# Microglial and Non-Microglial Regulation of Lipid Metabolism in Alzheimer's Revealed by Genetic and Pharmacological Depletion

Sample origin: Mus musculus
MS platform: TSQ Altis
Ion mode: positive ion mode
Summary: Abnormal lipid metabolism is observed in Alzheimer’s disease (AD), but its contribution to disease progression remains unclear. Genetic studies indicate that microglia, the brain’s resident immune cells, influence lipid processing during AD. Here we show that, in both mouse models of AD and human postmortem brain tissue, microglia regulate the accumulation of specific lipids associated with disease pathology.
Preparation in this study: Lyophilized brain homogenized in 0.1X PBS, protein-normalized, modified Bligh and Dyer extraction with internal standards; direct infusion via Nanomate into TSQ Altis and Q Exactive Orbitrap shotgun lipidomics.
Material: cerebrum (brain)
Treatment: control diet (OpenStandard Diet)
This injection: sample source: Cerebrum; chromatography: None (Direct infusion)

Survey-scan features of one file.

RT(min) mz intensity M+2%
0.08 872.7 4.4e5 -
0.08 608.3 2.0e5 -
0.10 624.9 2.7e5 -
0.12 907.9 2.2e5 -
0.12 985.3 1.9e5 -
0.13 733.7 3.4e5 -
0.13 544.6 3.0e5 -
0.13 981.9 2.9e5 -
0.15 844.0 3.2e5 -
0.15 910.9 3.0e5 -
0.15 869.6 2.8e5 -
0.15 927.7 2.6e5 -
0.15 877.9 2.3e5 -
0.15 728.3 2.1e5 -
0.15 993.7 2.0e5 -
0.15 976.5 1.9e5 -
0.17 521.3 3.3e5 -
0.17 888.5 2.0e5 -
0.18 500.3 4.9e5 -
0.18 621.8 2.8e5 -
0.18 540.7 2.0e5 -
0.18 917.0 1.9e5 -
0.20 966.5 2.5e5 -
0.22 609.6 2.7e5 -
0.22 913.2 2.2e5 -
0.23 536.9 4.3e5 -
0.25 852.6 3.5e5 -
0.25 870.0 2.1e5 -
0.25 967.4 2.1e5 -
0.27 878.1 2.3e5 -
0.27 623.0 2.2e5 -
0.27 892.3 2.1e5 -
0.28 944.5 2.8e5 -
0.28 592.4 2.4e5 -
0.28 993.1 2.3e5 -
0.28 708.0 2.1e5 -
0.28 977.0 2.1e5 -
0.28 994.6 1.9e5 -
0.30 699.5 5.6e5 -
0.30 703.7 2.9e5 -
0.32 583.7 2.6e5 -
0.33 665.3 1.9e5 -
0.35 691.6 3.5e5 -
0.35 953.1 3.4e5 -
0.35 885.2 2.4e5 -
0.35 919.3 2.3e5 -
0.37 748.4 4.2e5 -
0.37 721.6 3.9e5 -
0.37 937.7 3.1e5 -
0.37 937.1 2.7e5 -
0.37 872.2 2.5e5 -
0.37 824.1 2.2e5 -
0.38 831.7 7.8e5 -
0.38 953.6 7.0e5 -
0.38 533.0 3.8e5 -
0.38 856.3 2.5e5 -
0.38 717.1 2.1e5 -
0.40 655.0 4.4e5 -
0.40 673.8 3.4e5 -
0.40 540.5 2.4e5 -
0.40 956.7 2.1e5 -
0.42 943.8 5.9e5 -
0.42 894.5 4.2e5 -
0.42 975.8 2.3e5 -
0.42 989.8 2.3e5 -
0.42 964.1 2.2e5 -
0.42 983.9 2.0e5 -
0.42 959.6 2.0e5 -
0.43 884.2 2.6e5 -
0.43 939.7 2.6e5 -
0.43 919.6 2.5e5 -
0.43 857.0 2.5e5 -
0.43 977.5 2.3e5 -
0.43 974.2 2.2e5 -
0.43 994.7 1.9e5 -
0.45 581.4 1.2e6 -
0.45 941.8 5.2e5 -
0.45 621.5 3.0e5 -
0.45 984.4 2.1e5 -
0.45 923.0 2.0e5 -
0.47 830.0 3.4e5 -
0.47 890.4 2.6e5 -
0.47 982.7 2.5e5 -
0.47 924.0 2.3e5 -
0.47 965.3 2.0e5 -
0.48 704.6 7.7e5 -
0.48 966.7 3.8e5 -
0.48 824.8 2.6e5 -
0.48 991.7 2.5e5 -
0.48 882.4 2.5e5 -
0.50 747.1 5.0e5 -
0.50 975.1 4.2e5 -
0.50 704.2 2.7e5 -
0.50 837.1 2.5e5 -
0.50 922.2 2.2e5 -
0.50 640.1 1.9e5 -
0.52 997.1 4.9e5 -
0.52 627.8 3.8e5 -
0.52 909.2 3.0e5 -
0.52 728.5 2.5e5 -
0.52 928.4 2.3e5 -
0.52 923.7 2.0e5 -
0.52 904.6 2.0e5 -
0.53 854.7 7.9e5 -
0.53 827.5 3.8e5 -
0.53 843.9 3.5e5 -
0.53 954.1 3.1e5 -
0.53 927.9 3.0e5 -
0.55 749.1 4.2e5 -
0.55 746.2 4.1e5 -
0.55 971.5 2.4e5 -
0.55 623.1 2.3e5 -
0.57 611.1 2.6e5 -
0.57 989.4 2.2e5 -
0.57 867.9 2.2e5 -
0.58 714.1 4.0e5 -
0.58 896.3 2.1e5 -
0.58 555.1 2.1e5 -
0.58 867.2 2.1e5 -
0.60 949.5 3.0e5 -
0.62 828.7 1.2e6 -
0.62 934.4 3.2e5 -
0.62 869.6 3.0e5 -
0.62 862.2 2.7e5 -
0.62 874.7 2.5e5 -
0.62 909.6 2.0e5 -
0.63 876.6 4.5e5 -
0.63 956.1 3.7e5 -
0.63 955.2 3.0e5 -
0.63 962.6 2.5e5 -
0.63 556.5 2.2e5 -
0.65 628.5 5.3e5 -
0.65 715.8 5.0e5 -
0.65 542.1 3.6e5 -
0.65 543.3 3.1e5 -
0.65 672.4 2.7e5 -
0.65 880.0 2.5e5 -
0.65 974.2 2.5e5 -
0.67 577.4 2.8e5 -
0.67 986.2 2.4e5 -
0.67 939.1 2.2e5 -
0.68 959.8 3.1e5 -
0.68 961.4 2.0e5 -
0.70 645.0 2.3e5 -
0.70 648.3 2.2e5 -
0.72 824.6 7.0e5 -
0.72 672.9 6.1e5 -
0.72 911.6 5.6e5 -
0.72 662.7 2.3e5 -
0.72 665.1 2.2e5 -
0.72 994.2 2.0e5 -
0.73 977.7 3.4e5 -
0.73 916.7 2.8e5 -
0.73 976.8 2.6e5 -
0.73 970.5 2.5e5 -
0.73 921.6 2.5e5 -
0.73 559.8 2.3e5 -
0.75 953.9 2.8e5 -
0.75 933.5 2.6e5 -
0.75 924.5 2.4e5 -
0.75 998.5 2.3e5 -
0.75 624.7 2.3e5 -
0.75 888.1 2.3e5 -
0.75 648.5 2.2e5 -
0.75 634.2 2.1e5 -
0.77 674.6 5.2e5 -
0.77 890.7 4.3e5 -
0.77 886.8 3.4e5 -
0.77 899.2 3.1e5 -
0.77 987.6 2.6e5 -
0.77 988.9 2.2e5 -
0.77 988.3 2.1e5 -
0.77 980.5 1.9e5 -
0.77 991.3 1.9e5 -
0.78 865.2 2.8e5 -
0.78 886.0 2.7e5 -
0.78 902.6 2.7e5 -
0.78 667.6 2.2e5 -
0.78 551.6 2.1e5 -
0.80 727.7 3.2e5 -
0.80 938.6 2.8e5 -
0.80 927.4 2.8e5 -
0.80 971.7 2.7e5 -
0.80 999.4 2.6e5 -
0.80 969.0 2.4e5 -
0.80 676.3 2.1e5 -
0.80 967.2 2.0e5 -
0.82 944.8 5.5e5 -
0.82 844.7 5.0e5 -
0.82 941.4 2.8e5 -
0.82 869.9 2.5e5 -
0.82 677.1 2.2e5 -
0.82 964.6 2.1e5 -
0.82 860.3 2.0e5 -
0.82 665.6 2.0e5 -
0.83 930.8 8.5e5 -
0.83 992.9 3.2e5 -
0.83 996.1 2.4e5 -
0.83 968.4 2.3e5 -
0.83 981.9 2.2e5 -
0.83 992.2 2.1e5 -
0.83 678.0 1.9e5 -
0.85 689.5 9.2e5 -
0.85 852.7 6.0e5 -
0.85 853.7 5.6e5 -
0.85 919.7 2.5e5 -
0.85 851.1 2.3e5 -
0.85 864.6 2.3e5 -
0.85 901.3 2.2e5 -
0.85 874.2 2.2e5 -
0.87 550.3 6.2e5 -
0.87 956.6 3.7e5 -
0.87 826.0 2.4e5 -
0.87 619.1 2.3e5 -
0.87 846.1 2.3e5 -
0.89 997.7 2.8e5 -
0.90 643.5 7.6e5 -
0.90 933.9 4.4e5 -
0.90 731.9 3.1e5 -
0.90 657.2 2.8e5 -
0.90 557.6 2.5e5 -
0.90 932.7 2.2e5 -
0.90 721.0 2.0e5 -
0.90 641.8 1.9e5 -
0.92 707.5 7.3e5 -
0.92 898.1 3.3e5 -
0.92 966.0 3.2e5 -
0.92 903.9 2.6e5 -
0.92 998.2 2.3e5 -
0.92 967.7 2.2e5 -
0.92 909.9 2.2e5 -
0.92 580.5 2.1e5 -
0.92 953.1 2.1e5 -
0.94 878.8 3.9e5 -
0.94 655.4 3.5e5 -
0.94 727.5 3.1e5 -
0.94 719.6 3.0e5 -
0.94 916.2 2.2e5 -
0.94 686.0 2.1e5 -
0.95 687.4 4.1e5 -
0.95 926.7 3.1e5 -
0.95 895.3 2.5e5 -
0.95 951.3 2.1e5 -
0.97 621.3 4.6e5 -
0.97 889.9 2.3e5 -
0.97 669.0 2.0e5 -
0.97 919.4 2.0e5 -
0.99 538.3 5.5e5 -
0.99 870.6 3.9e5 -
0.99 827.4 3.7e5 -
0.99 959.8 3.2e5 -
0.99 902.1 3.2e5 -
0.99 865.7 3.1e5 -
0.99 871.3 3.0e5 -
0.99 959.0 2.9e5 -
0.99 672.3 2.6e5 -
0.99 954.0 2.2e5 -
1.00 707.2 2.2e5 -
1.00 891.3 2.0e5 -
5.02 723.9 5.6e5 -
5.02 861.8 4.5e5 -
5.02 710.2 3.9e5 -
5.02 996.9 2.5e5 -
5.02 855.2 2.4e5 -
5.02 989.5 2.1e5 -
5.02 988.7 2.1e5 -
5.02 978.0 2.0e5 -
5.02 961.3 2.0e5 -
5.04 905.6 4.1e5 -
5.04 748.9 3.6e5 -
5.04 883.3 2.6e5 -
5.05 935.8 3.5e5 -
5.05 852.3 2.3e5 -
5.05 745.1 2.2e5 -
5.05 962.2 2.2e5 -
5.05 880.0 2.1e5 -
5.05 944.2 2.1e5 -
5.05 920.3 2.1e5 -
5.06 729.5 5.4e5 -
5.06 730.3 4.3e5 -
5.06 984.4 3.9e5 -
5.08 714.6 5.1e5 -
5.08 896.5 4.1e5 -
5.08 611.6 2.3e5 -
5.09 608.1 2.9e5 -
5.09 865.2 2.4e5 -
5.09 869.1 2.2e5 -
5.09 985.9 1.9e5 -
5.10 976.3 2.9e5 -
5.10 911.4 2.4e5 -
5.10 893.5 2.3e5 -
5.10 982.2 2.1e5 -
5.10 864.0 2.0e5 -
5.12 917.8 3.9e5 -
5.12 850.9 2.7e5 -
5.12 973.7 2.3e5 -
5.12 685.7 2.0e5 -
5.12 937.9 2.0e5 -
5.13 869.8 3.2e5 -
5.13 829.2 2.5e5 -
5.13 643.2 2.3e5 -
5.13 860.2 2.2e5 -
5.13 917.3 2.1e5 -
5.13 998.8 2.1e5 -
5.13 648.5 2.1e5 -
5.14 707.5 2.8e5 -
5.14 985.6 2.7e5 -
5.14 968.0 2.5e5 -
5.14 925.2 2.2e5 -
5.14 899.1 2.1e5 -
5.14 995.0 2.0e5 -
5.14 923.2 2.0e5 -
5.16 955.6 4.0e5 -
5.16 952.2 2.4e5 -
5.16 912.3 2.2e5 -
5.17 960.9 4.2e5 -
5.17 959.7 2.9e5 -
5.17 964.6 2.0e5 -
5.18 711.1 1.0e6 -
5.18 992.8 3.1e5 -
5.18 828.0 2.3e5 -
5.18 642.8 2.1e5 -
5.20 730.2 3.1e5 -
5.20 824.8 2.1e5 -
5.21 627.4 6.5e5 -
5.21 990.4 4.6e5 -
5.21 992.2 2.7e5 -
5.21 983.3 2.2e5 -
5.21 905.5 2.0e5 -
5.21 686.7 1.9e5 -
5.22 704.5 6.9e5 -
5.22 910.8 4.7e5 -
5.22 986.6 2.7e5 -
5.22 939.9 2.6e5 -
5.22 910.1 2.5e5 -
5.22 636.5 2.5e5 -
5.22 699.3 2.3e5 -
5.22 714.9 2.2e5 -
5.22 886.6 2.1e5 -
5.22 894.9 2.0e5 -
5.24 968.9 3.1e5 -
5.24 909.3 2.2e5 -
5.25 748.5 5.8e5 -
5.25 969.9 5.0e5 -
5.25 943.7 3.4e5 -
5.28 863.6 4.7e5 -
5.28 904.1 2.1e5 -
5.28 885.2 2.0e5 -
5.29 638.3 3.6e5 -
5.29 962.7 2.8e5 -
5.29 638.9 2.2e5 -
5.29 900.0 2.1e5 -
5.30 866.6 3.3e5 -
5.30 866.1 3.1e5 -
5.30 824.3 2.7e5 -
5.30 881.0 2.0e5 -
5.30 964.1 1.9e5 -
5.32 619.4 4.4e5 -
5.32 677.4 4.1e5 -
5.32 974.8 2.7e5 -
5.32 926.8 2.2e5 -
5.33 897.1 3.2e5 -
5.33 981.8 2.7e5 -
5.33 963.8 2.6e5 -
5.33 993.2 2.5e5 -
5.33 972.5 2.5e5 -
5.33 888.4 2.4e5 -
5.34 830.6 8.3e5 -
5.34 995.8 2.1e5 -
5.36 632.6 1.1e6 -
5.36 957.6 3.9e5 -
5.36 731.2 2.6e5 -
5.36 933.8 2.3e5 -
5.36 876.1 2.2e5 -
5.36 923.7 2.0e5 -
5.37 674.6 4.3e5 -
5.37 924.6 4.1e5 -
5.37 672.8 3.2e5 -
5.37 901.1 2.3e5 -
5.38 824.7 3.3e5 -
5.38 938.8 2.5e5 -
5.38 908.8 2.3e5 -
5.38 882.6 2.2e5 -
5.38 932.8 2.1e5 -
5.40 886.6 5.6e5 -
5.40 620.4 3.5e5 -
5.40 969.5 2.8e5 -
5.40 956.8 2.8e5 -
5.40 860.2 2.4e5 -
5.40 986.8 2.4e5 -
5.40 948.4 2.1e5 -
5.40 919.2 2.0e5 -
5.41 827.7 1.1e6 -
5.41 674.2 5.2e5 -
5.41 928.9 4.2e5 -
5.41 627.7 2.4e5 -
5.41 922.2 2.2e5 -
5.42 717.2 3.9e5 -
5.42 924.0 2.4e5 -
5.42 974.2 2.0e5 -
